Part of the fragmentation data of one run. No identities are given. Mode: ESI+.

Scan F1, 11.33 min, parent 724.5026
184.074  0.12
309.283  0.06
438.290  0.06
612.421  0.06
685.438  0.06
722.478  0.09
724.504  1.00

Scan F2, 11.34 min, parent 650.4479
309.279  0.06
647.095  0.05
647.425  0.16
647.484  0.03
647.767  0.09
648.109  0.96
648.241  0.04
648.443  1.00
648.778  0.72
650.449  0.64

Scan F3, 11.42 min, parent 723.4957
157.123  0.03
184.075  0.17
309.280  0.17
721.479  0.06
723.496  1.00

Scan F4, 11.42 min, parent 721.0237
117.088  0.26
157.124  0.17
184.073  1.00
185.074  0.14
309.278  0.59
717.501  0.40
717.566  0.17
718.001  0.30
718.454  0.16
719.469  0.26

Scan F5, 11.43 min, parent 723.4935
157.121  0.05
184.073  0.17
309.280  0.13
310.282  0.04
605.547  0.04
720.472  0.07
720.815  0.05
721.139  0.05
721.489  0.05
723.497  1.00

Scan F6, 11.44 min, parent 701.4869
309.278  0.18
701.484  1.00

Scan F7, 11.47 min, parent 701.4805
309.275  0.15
310.279  0.04
701.487  1.00

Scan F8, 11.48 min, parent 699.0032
309.279  1.00
599.510  0.42
695.467  0.37
695.984  0.56
696.131  0.35
696.483  0.42
696.807  0.76
697.134  0.60
697.468  0.42

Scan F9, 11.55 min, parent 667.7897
117.092  0.06
157.101  0.06
175.129  0.06
323.293  0.05
389.254  0.11
409.266  0.06
467.302  0.06
665.469  0.07
666.111  0.08
667.790  1.00

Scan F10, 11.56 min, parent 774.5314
99.079  0.03
157.123  0.03
184.074  0.13
307.265  0.06
309.280  0.13
310.288  0.03
601.516  0.04
639.496  0.13
640.499  0.06
774.531  1.00

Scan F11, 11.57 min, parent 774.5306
184.073  0.22
307.264  0.06
309.280  0.16
639.499  0.20
640.492  0.05
774.528  1.00

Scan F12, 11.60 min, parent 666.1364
186.126  0.54
233.177  0.57
313.199  0.50
380.247  1.00
389.257  0.41
505.339  0.47
663.460  0.48

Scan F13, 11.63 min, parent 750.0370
184.071  1.00
309.276  0.68
746.517  0.49
746.845  0.28
747.011  0.62
747.515  0.31
748.021  0.36

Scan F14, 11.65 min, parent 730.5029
157.122  0.05
284.194  0.04
309.283  0.09
730.504  1.00

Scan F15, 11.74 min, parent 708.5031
439.209  0.08
495.266  0.47
496.272  0.14
551.331  0.85
552.334  0.34
607.392  1.00
608.400  0.35
609.405  0.10
663.455  0.86
664.459  0.54

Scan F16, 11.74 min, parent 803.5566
184.072  0.05
307.261  0.05
309.279  0.12
409.272  0.06
467.313  0.05
496.335  0.06
664.324  0.04
801.066  0.05
801.560  0.07
803.553  1.00

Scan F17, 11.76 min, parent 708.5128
439.205  0.10
495.268  0.59
496.270  0.19
551.330  0.90
552.333  0.35
607.394  1.00
608.397  0.42
663.456  0.87
664.460  0.44
665.463  0.09

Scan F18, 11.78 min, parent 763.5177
101.071  1.00
164.010  0.03
760.537  0.10
761.029  0.11
761.534  0.05

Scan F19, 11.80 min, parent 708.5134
439.204  0.11
495.268  0.73
496.271  0.21
551.331  0.89
552.334  0.37
607.393  1.00
608.395  0.46
609.400  0.11
663.456  0.99
664.458  0.52

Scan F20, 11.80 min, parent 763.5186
101.071  1.00
102.073  0.04
164.008  0.03
664.324  0.03
760.531  0.16
761.034  0.16
761.528  0.05

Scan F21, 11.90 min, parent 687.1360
117.091  0.08
186.125  0.04
331.214  0.04
389.252  0.06
447.293  0.05
505.338  0.04
685.125  0.05
685.349  0.04
685.440  0.97
687.138  1.00

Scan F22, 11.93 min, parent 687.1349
186.125  0.04
380.238  0.05
389.252  0.05
409.766  0.04
438.282  0.05
447.296  0.06
505.338  0.04
525.361  0.04
685.438  0.38
687.137  1.00

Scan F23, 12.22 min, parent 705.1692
117.092  1.00

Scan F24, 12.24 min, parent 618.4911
201.115  0.29
202.119  0.14
216.139  1.00
217.145  0.41
331.958  0.07
475.994  0.14
477.989  0.26
540.007  0.39
558.010  0.19
618.491  0.31

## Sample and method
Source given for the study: food metagenome
Instrument: maXis
This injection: method: C18 reverse phase, positive ESI, maXis Impact HD; material: food; extract: ethanol-water
Study: GFOP - Food - Plate1-26;28
MassIVE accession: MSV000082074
